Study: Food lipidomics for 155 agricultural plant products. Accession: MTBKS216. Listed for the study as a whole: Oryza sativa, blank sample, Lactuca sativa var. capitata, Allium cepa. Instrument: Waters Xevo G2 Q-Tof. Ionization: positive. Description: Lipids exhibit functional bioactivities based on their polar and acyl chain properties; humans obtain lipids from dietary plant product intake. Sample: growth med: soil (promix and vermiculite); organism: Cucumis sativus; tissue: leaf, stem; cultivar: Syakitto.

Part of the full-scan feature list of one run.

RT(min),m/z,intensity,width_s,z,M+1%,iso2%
11.85,155.119,5.5e2,2,-,-,-
11.85,713.483,4.6e2,3,-,-,-
11.85,893.524,4.6e2,2,-,-,-
11.85,132.097,4.1e2,2,-,-,-
11.85,537.445,3.9e2,4,-,-,-
11.85,111.089,6.5e2,1,-,-,-
11.85,156.136,6.5e2,2,-,-,-
11.85,207.158,3.9e2,2,-,-,-
11.86,155.114,7.2e2,4,-,-,-
11.86,392.283,6.6e2,2,-,-,-
11.86,536.439,6.3e2,4,-,-,-
11.87,207.150,4.4e2,2,-,-,-
11.87,968.919,3.5e2,4,-,-,-
11.88,137.106,3.5e2,5,-,-,-
11.88,171.149,7.9e2,3,-,-,-
11.88,158.154,3.5e2,2,-,-,-
11.89,169.135,1.4e3,2,-,-,-
11.89,893.541,6.1e2,5,-,-,-
11.89,690.486,4.7e2,2,-,-,-
11.89,167.034,4.0e2,5,-,-,-
11.89,710.472,7.2e2,2,-,-,-
11.89,695.460,4.1e2,5,-,-,-
11.89,219.172,4.0e2,3,-,-,-
11.89,114.090,5.7e2,2,-,-,-
11.90,450.357,5.2e2,3,-,-,-
11.90,717.440,3.5e2,3,-,-,-
11.90,714.507,5.6e2,5,-,-,-
11.91,688.482,9.2e2,4,-,-,-
11.91,871.571,8.5e2,4,-,-,-
11.92,391.280,1.7e3,3,-,-,-
11.92,149.927,1.0e3,3,-,-,-
11.92,111.091,8.5e2,11,-,-,-
11.92,689.502,4.1e2,2,-,-,-
11.92,155.118,7.3e2,2,-,-,-
11.92,450.371,5.8e2,2,-,-,-
11.93,712.496,5.0e2,8,-,-,-
11.93,199.170,4.3e2,2,-,-,-
11.94,893.510,5.3e2,2,-,-,-
11.94,392.289,4.6e2,6,-,-,-
11.94,695.453,4.1e2,1,-,-,-
11.94,427.376,7.3e2,4,-,-,-
11.95,142.123,4.8e2,6,-,-,-
11.95,756.538,3.6e2,4,-,-,-
11.95,169.133,1.7e3,4,-,-,-
11.95,968.939,9.9e2,6,-,-,-
11.95,872.566,7.3e2,2,-,-,-
11.95,690.513,6.7e2,4,-,-,-
11.95,237.180,5.3e2,4,-,-,-
11.95,693.439,4.1e2,4,-,-,-
11.95,197.164,3.9e2,2,-,-,-
11.96,710.470,7.3e2,4,-,-,-
11.96,279.160,6.2e2,4,-,-,-
11.96,756.549,3.7e2,2,-,-,-
11.96,198.162,3.5e2,3,-,-,-
11.97,190.957,9.9e2,5,-,-,-
11.97,155.120,6.0e2,6,-,-,-
11.97,688.490,8.8e2,1,-,-,-
11.97,125.107,6.8e2,2,-,-,-
11.98,149.024,1.2e3,4,-,-,-
11.98,155.115,4.9e2,6,-,-,-
11.98,1387.275,3.9e2,3,-,-,-
11.99,139.125,7.2e2,2,-,-,-
11.99,125.105,6.3e2,3,-,-,-
11.99,930.896,5.2e2,4,-,-,-
11.99,691.508,3.6e2,1,-,-,-
12.00,198.158,3.5e2,2,-,-,-
12.00,183.150,8.1e2,3,-,-,-
12.00,712.486,7.6e2,4,-,-,-
12.00,171.153,5.8e2,2,-,-,-
12.00,872.578,5.1e2,5,-,-,-
12.01,114.093,5.2e2,4,-,-,-
12.01,427.381,4.9e2,4,-,-,-
12.01,894.551,4.0e2,2,-,-,-
12.02,128.103,7.7e2,2,-,-,-
12.02,536.430,5.0e2,6,-,-,-
12.02,778.526,3.9e2,2,-,-,-
12.02,714.505,5.3e2,1,-,-,-
12.03,251.184,4.6e2,3,-,-,-
12.03,171.151,4.1e2,2,-,-,-
12.03,142.119,3.6e2,3,-,-,-
12.03,139.121,6.2e2,8,-,-,-
12.03,893.540,5.6e2,3,-,-,-
12.03,392.292,4.6e2,4,-,-,-
12.03,710.476,4.2e2,2,-,-,-
12.03,149.018,9.9e2,2,-,-,-
12.03,190.960,8.2e2,5,-,-,-
12.03,871.574,7.6e2,3,-,-,-
12.03,714.473,5.5e2,1,-,-,-
12.03,872.554,4.2e2,1,-,-,-
12.04,920.912,3.5e2,3,-,-,-
12.04,183.145,1.1e3,3,-,-,-
12.04,142.123,4.2e2,5,-,-,-
12.04,171.131,3.9e2,5,-,-,-
12.05,427.373,8.9e2,2,-,-,-
12.05,129.101,6.4e2,3,-,-,-
12.05,207.164,4.4e2,2,-,-,-
12.05,419.313,4.1e2,3,-,-,-
12.05,756.548,3.9e2,4,-,-,-
12.06,689.504,6.4e2,5,-,-,-
12.06,695.444,5.2e2,2,-,-,-
